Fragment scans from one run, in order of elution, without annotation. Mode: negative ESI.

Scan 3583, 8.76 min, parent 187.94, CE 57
99.93	100
115.92	60
116.93	30
159.88	29
141.87	16
61.99	13
144.92	8
143.90	8
100.93	8
159.89	8
175.94	7
100.95	5
187.86	5
179.40	5

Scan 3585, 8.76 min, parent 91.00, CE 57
91.03	100
67.16	97
59.07	88
68.12	86
52.71	78

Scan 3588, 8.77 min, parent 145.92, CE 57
61.99	100
116.92	8
102.95	3
123.95	2
115.92	2
58.80	2
111.78	2
58.55	1

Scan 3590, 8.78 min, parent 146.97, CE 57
61.99	100
87.93	2
102.95	2
123.95	2

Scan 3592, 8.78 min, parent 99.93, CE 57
99.93	100
61.52	1
55.75	1
63.74	1

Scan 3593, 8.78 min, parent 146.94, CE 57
61.99	100
102.95	2
123.95	2

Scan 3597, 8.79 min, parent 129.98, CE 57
61.99	100
99.93	61
130.09	61
115.92	23
116.93	15
86.06	13
130.05	6

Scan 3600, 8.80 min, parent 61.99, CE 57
61.99	100

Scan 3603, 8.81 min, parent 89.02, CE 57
89.02	100
82.78	12
54.88	11

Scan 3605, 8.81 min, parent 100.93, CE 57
99.93	100
100.93	5
99.95	1
100.93	1
100.95	1

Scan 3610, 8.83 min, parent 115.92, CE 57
99.93	100
115.92	18
98.02	16
72.05	11
73.03	10
116.04	6
116.07	5
99.01	4
88.04	3
78.78	2
91.17	2
60.84	2
87.65	2

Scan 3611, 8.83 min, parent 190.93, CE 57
102.95	100
146.94	54
123.95	23
87.93	23
103.92	21
146.90	6
162.89	6
105.94	3
183.43	2
118.35	2
63.34	2
61.99	2
59.52	2
68.06	2

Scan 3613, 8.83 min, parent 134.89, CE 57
134.89	100
134.87	31
99.93	19
106.67	2
77.39	2
51.76	2
50.16	2
56.87	2

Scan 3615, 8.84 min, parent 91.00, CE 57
52.69	100
61.06	85

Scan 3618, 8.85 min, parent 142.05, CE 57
142.05	100
113.93	40
118.44	36
123.93	33

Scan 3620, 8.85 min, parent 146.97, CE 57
61.99	100
123.95	2
87.93	2
102.95	2
146.97	1

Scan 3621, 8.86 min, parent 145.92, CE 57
61.99	100
116.92	10
102.95	3
123.95	2
53.20	2
78.45	2
118.98	2
110.51	1
54.99	1
133.40	1
115.63	1
69.83	1
58.81	1
62.47	1

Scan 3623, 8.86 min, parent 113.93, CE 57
97.93	100
65.91	22
96.30	21
63.48	21

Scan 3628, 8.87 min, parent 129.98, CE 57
61.99	100
99.93	64
130.09	50
115.92	26
86.06	10
116.93	9
100.93	7
88.10	5
126.93	5

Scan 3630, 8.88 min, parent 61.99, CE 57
61.99	100

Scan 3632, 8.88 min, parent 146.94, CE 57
61.99	100
123.95	2
102.95	2
87.93	1
146.97	1

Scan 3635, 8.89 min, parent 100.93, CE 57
100.93	100
100.93	28
100.95	23
100.96	14
83.93	10

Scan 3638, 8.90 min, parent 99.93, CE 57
99.93	100
99.90	1
61.49	1

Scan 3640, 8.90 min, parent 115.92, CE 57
99.93	100
115.92	25
98.02	19
73.03	14
72.05	13
116.04	7
116.07	7
88.04	4
116.03	3
56.65	3
54.46	3
92.12	3
99.01	3
87.53	3

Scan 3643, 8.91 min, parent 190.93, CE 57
102.95	100
146.94	48
87.93	30
123.95	25
103.92	18
162.89	7
146.90	7
105.94	4
61.99	4
99.31	3
62.23	2

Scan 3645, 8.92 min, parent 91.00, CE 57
57.46	100
73.04	90
90.70	89
85.90	88
57.68	87
63.48	87
85.09	83
74.82	83
51.12	81
85.12	81
67.71	80
55.62	80
52.60	80
74.96	79

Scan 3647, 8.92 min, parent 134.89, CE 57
134.89	100
134.87	26
99.93	15
134.92	2
134.75	2
123.14	1
56.38	1
57.95	1

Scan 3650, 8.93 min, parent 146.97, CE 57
61.99	100
87.93	2
102.95	2
123.95	2
146.97	1

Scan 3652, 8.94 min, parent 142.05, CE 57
142.05	100
113.93	69
134.73	40
100.66	40
77.10	35
134.75	34

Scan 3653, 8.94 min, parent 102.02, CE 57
99.93	100
101.92	37
102.02	16
57.76	10
64.63	9
65.29	8

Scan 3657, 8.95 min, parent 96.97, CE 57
78.96	100
96.96	20
96.97	13
79.96	4
80.59	2
69.48	2
59.22	2

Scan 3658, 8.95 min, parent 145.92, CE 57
61.99	100
116.92	9
102.95	3
123.95	2
117.92	1
59.33	1
81.09	1
107.86	1

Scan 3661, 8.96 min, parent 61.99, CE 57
61.99	100

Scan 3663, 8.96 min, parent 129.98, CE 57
61.99	100
99.93	53
130.09	45
115.92	20
116.93	13
86.06	8
88.04	5
81.39	5
98.51	4
104.91	4
69.36	4
115.99	4
55.66	4

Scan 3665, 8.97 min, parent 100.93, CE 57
99.93	100
100.93	5
100.93	1
99.95	1
100.95	1
100.96	1

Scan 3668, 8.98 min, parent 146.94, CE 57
61.99	100
123.95	3
102.95	2
87.93	1

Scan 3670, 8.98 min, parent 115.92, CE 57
99.93	100
98.02	23
115.92	20
73.03	14
72.05	13
116.04	11
116.07	8
116.03	5
88.04	3
99.01	2
104.35	2
103.03	2

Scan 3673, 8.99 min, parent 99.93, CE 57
99.93	100
99.90	2
61.49	1
59.07	1

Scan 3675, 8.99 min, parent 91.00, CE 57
83.98	100
62.64	91

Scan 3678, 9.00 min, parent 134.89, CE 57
134.89	100
134.87	29
99.93	23
125.09	2
84.41	1

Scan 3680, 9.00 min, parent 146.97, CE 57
61.99	100
102.95	2
123.95	2
87.93	1

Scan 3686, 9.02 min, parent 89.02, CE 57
89.02	100
63.66	10

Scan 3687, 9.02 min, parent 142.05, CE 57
142.05	100
113.93	90
104.90	66
54.25	49
84.38	44
81.76	38
59.01	36

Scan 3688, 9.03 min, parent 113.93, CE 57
97.93	100
114.24	36
65.20	34
85.36	34
68.90	32

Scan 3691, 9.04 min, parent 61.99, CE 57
61.99	100

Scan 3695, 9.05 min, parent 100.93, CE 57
99.93	100
100.93	5
100.93	1
100.95	1

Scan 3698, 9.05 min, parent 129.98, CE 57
61.99	100
99.93	59
130.09	54
115.92	21
116.93	13
86.06	13
88.04	6
115.98	5
102.01	5
59.04	5
83.98	4
88.96	4
63.99	4
130.05	4

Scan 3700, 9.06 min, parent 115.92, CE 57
99.93	100
115.92	23
98.02	20
73.03	15
72.05	11
116.07	7
116.04	7
116.03	5
89.01	4
82.83	3
62.33	3
58.79	2
59.14	2
57.37	2

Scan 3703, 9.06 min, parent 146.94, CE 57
61.99	100
123.95	2
87.93	2
103.92	1
102.95	1

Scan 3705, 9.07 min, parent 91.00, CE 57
51.79	100

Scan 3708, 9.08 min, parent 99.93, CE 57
99.93	100
55.30	1

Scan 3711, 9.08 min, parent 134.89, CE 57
134.89	100
134.87	33
99.93	20
134.92	2
72.10	2
101.09	2
95.43	1

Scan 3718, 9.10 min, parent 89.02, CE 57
89.02	100
75.32	13
82.77	11
52.59	11
76.38	11
67.74	11

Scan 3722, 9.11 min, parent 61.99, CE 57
61.99	100

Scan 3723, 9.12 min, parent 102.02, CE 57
99.93	100
101.92	50
102.02	20
69.56	10
67.46	9

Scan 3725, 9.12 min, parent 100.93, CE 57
100.93	100
100.93	24
100.95	18
62.96	10

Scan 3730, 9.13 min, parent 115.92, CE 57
99.93	100
115.92	24
98.02	19
73.03	15
72.05	12
116.04	10
116.07	6
88.10	3
56.81	3
75.90	3

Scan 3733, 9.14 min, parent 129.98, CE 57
61.99	100
130.09	52
99.93	51
115.92	21
116.93	12
86.06	7
112.04	6
117.89	5
111.04	5
91.96	4
115.75	4
111.69	4
61.16	4

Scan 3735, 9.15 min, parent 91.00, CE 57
68.89	100
91.03	99
63.42	86
53.19	86

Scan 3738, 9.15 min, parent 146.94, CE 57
61.99	100
102.95	2
123.95	2
87.93	1

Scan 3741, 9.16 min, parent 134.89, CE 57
134.89	100
134.87	30
99.93	24
134.93	2
76.20	2
76.77	2
100.93	2
64.68	1
129.26	1

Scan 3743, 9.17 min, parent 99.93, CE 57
99.93	100
99.90	1
61.92	1
82.24	1

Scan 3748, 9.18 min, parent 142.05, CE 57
142.05	100
142.04	66
113.93	61
61.83	53

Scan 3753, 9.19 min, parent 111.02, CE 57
111.02	100
70.22	25
100.86	24

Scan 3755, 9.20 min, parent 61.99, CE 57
61.99	100

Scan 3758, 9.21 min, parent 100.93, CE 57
99.93	100
100.93	5
100.93	1
99.95	1
100.95	1
100.90	1

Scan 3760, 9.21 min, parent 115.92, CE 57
99.93	100
115.92	21
72.05	12
98.02	11
73.03	9
116.03	6
116.03	5
116.07	4
99.01	3
63.30	3
84.28	3
59.38	3
73.26	2
81.69	2

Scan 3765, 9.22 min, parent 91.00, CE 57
61.20	100
91.03	100
62.75	97
78.85	88

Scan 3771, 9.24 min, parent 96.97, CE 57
78.96	100
96.97	12
96.96	11
79.96	2

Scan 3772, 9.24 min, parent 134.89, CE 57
134.89	100
134.87	29
99.93	22
134.92	2
134.75	2
129.23	2
109.29	2
77.01	2
50.44	2
108.56	2

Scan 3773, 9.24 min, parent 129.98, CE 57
61.99	100
130.09	72
99.93	44
115.92	22
116.93	12
130.05	9
86.06	9
112.04	7
88.04	7
104.90	7
90.02	7
61.64	6
84.33	5

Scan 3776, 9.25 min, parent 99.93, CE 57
99.93	100
64.59	1

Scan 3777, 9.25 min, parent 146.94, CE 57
61.99	100
123.95	2
102.95	2

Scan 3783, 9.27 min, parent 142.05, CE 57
142.05	100
113.93	69
61.68	38

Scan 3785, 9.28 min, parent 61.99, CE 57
61.99	100

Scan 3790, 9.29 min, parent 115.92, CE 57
99.93	100
115.92	17
98.02	15
72.05	12
73.03	12
116.04	7
116.07	5
116.03	3
89.01	2
83.44	2
88.04	2
85.19	2
51.53	1
64.11	1

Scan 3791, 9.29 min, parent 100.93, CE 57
99.93	100
100.93	5
99.95	2
100.95	1
100.93	1
99.90	1

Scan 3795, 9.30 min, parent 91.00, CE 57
88.19	100
56.20	91
62.09	91
56.79	90
53.52	88
66.62	84
87.70	82
83.30	82
69.65	82
80.84	81
68.57	81
69.12	80
77.27	79
50.42	79

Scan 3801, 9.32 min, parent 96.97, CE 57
78.96	100
96.97	11
96.96	7
79.96	1

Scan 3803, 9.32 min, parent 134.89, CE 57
134.89	100
134.87	29
99.93	21
67.10	2
100.85	2
131.62	2
56.81	2
65.43	2
88.47	2

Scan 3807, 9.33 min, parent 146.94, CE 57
61.99	100
102.95	2
123.95	2
90.93	2
87.93	2

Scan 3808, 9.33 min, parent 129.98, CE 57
61.99	100
130.09	92
99.93	34
86.06	21
115.92	20
68.66	9
52.63	8
58.22	8
93.06	8
56.45	8
96.24	8
97.13	7

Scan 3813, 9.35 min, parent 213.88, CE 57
177.90	100
214.07	23
99.93	8
63.96	7
78.96	6
65.96	6
66.97	5
178.90	4
213.88	4
185.90	4
64.97	3
127.01	2
73.03	2

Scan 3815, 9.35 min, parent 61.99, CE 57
61.99	100

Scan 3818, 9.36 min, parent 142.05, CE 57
104.91	100
100.72	99
76.55	94
76.54	93
51.68	91
51.55	82

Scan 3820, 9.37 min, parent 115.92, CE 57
99.93	100
98.02	20
115.92	17
73.03	15
72.05	12
116.04	7
116.07	6
116.03	4
89.01	3
72.14	2
94.05	2
94.69	2

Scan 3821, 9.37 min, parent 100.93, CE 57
99.93	100
100.93	5
100.93	1
100.95	1
99.95	1

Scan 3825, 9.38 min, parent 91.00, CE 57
91.03	100
71.72	97

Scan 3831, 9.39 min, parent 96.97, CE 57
78.96	100
96.97	13
96.96	7
79.96	1

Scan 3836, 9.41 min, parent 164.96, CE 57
96.97	100
78.96	87
147.04	3
134.74	2
153.37	2
154.68	2
59.80	2

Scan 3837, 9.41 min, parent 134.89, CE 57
134.89	100
134.87	35
99.93	18
60.16	2
95.11	2
109.52	2
113.09	2
108.98	2
63.06	2

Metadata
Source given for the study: Eggerthella lenta
Instrument: Thermo Q Exactive HF hybrid Orbitrap
Sample: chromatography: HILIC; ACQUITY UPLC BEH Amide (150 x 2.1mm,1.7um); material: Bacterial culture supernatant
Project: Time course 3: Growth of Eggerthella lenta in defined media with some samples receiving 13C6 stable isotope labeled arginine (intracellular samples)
